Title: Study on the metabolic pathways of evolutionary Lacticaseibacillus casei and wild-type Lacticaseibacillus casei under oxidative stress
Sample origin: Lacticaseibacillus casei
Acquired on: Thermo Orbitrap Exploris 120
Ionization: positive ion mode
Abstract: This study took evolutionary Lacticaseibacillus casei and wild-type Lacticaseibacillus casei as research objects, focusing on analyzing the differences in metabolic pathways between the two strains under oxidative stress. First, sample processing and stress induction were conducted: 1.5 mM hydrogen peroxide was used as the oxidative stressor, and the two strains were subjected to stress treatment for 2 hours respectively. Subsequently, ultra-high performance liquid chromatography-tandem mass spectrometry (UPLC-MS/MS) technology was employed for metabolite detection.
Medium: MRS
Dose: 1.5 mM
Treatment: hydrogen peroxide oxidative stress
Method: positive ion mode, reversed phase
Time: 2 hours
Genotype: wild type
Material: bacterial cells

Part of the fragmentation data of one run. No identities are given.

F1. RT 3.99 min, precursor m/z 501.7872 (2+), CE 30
strong (>30%): 133.086 136.076 185.165 229.155 383.229
medium (5-30%): 111.044 120.081 131.070 155.083 177.112 213.160 217.133 230.158 245.128 261.123 286.177 399.203 562.266

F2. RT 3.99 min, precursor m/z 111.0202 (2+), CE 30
strong (>30%): 78.999 88.004 90.507 99.512 111.020
medium (5-30%): 69.994 83.997 89.002 91.009 91.505 97.009 100.014 100.510 115.964 133.975 138.980
weak (<5%): 79.997 88.506

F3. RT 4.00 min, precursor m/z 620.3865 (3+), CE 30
strong (>30%): 177.112
medium (5-30%): 151.096 153.055 155.071 157.086 175.096 178.116 195.123 199.097 219.124 221.138 239.149 243.123 283.175 287.149 327.200 331.174 371.229

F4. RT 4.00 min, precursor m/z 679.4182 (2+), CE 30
strong (>30%): 177.112
medium (5-30%): 151.096 155.070 157.086 175.097 195.123 199.097 219.123 221.139 226.933 239.149 243.123 283.177 287.148 327.202 331.175 371.229 415.253

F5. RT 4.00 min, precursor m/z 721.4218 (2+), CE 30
strong (>30%): 155.070 177.112
medium (5-30%): 175.097 178.117 181.086 195.122 199.097 221.138 226.919 226.943 239.149 243.123 244.128 283.174 360.193 361.195 371.229 375.200

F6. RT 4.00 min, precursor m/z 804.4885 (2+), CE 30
strong (>30%): 177.112
medium (5-30%): 151.098 155.071 157.086 175.097 181.086 195.123 199.097 221.137 239.149 243.122 283.175 327.201 331.173 371.227 415.256 419.230 463.253

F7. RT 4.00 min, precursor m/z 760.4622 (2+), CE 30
strong (>30%): 177.112
medium (5-30%): 151.097 155.070 157.086 175.096 195.123 199.098 221.138 239.149 243.123 283.175 287.149 327.203 331.175 344.182 371.229 375.202 415.254

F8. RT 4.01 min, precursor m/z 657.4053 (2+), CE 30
strong (>30%): 155.070 177.112
medium (5-30%): 137.060 151.097 157.086 175.097 195.123 199.096 226.936 239.150 243.122 283.175 287.148 327.201 331.174 360.193 371.230 375.197

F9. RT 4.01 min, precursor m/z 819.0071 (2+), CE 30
strong (>30%): 177.112
medium (5-30%): 153.055 155.070 175.097 181.086 195.123 199.096 219.122 221.138 239.149 243.124 265.165 283.174 287.152 327.201 360.193 371.227 463.254

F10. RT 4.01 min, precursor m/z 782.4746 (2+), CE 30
strong (>30%): 177.112
medium (5-30%): 155.070 157.086 175.097 195.123 199.096 221.138 239.149 243.123 283.175 287.149 327.202 331.177 371.227 375.201 415.251 419.225 459.276

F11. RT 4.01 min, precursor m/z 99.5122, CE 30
strong (>30%): 57.070 58.029 69.034 72.044 82.066 83.086 97.009

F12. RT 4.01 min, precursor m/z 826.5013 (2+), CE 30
strong (>30%): 177.112
medium (5-30%): 155.070 157.086 168.932 175.097 199.096 221.139 239.149 243.122 283.175 287.150 327.202 331.175 371.225 415.252 419.227 507.281 566.550
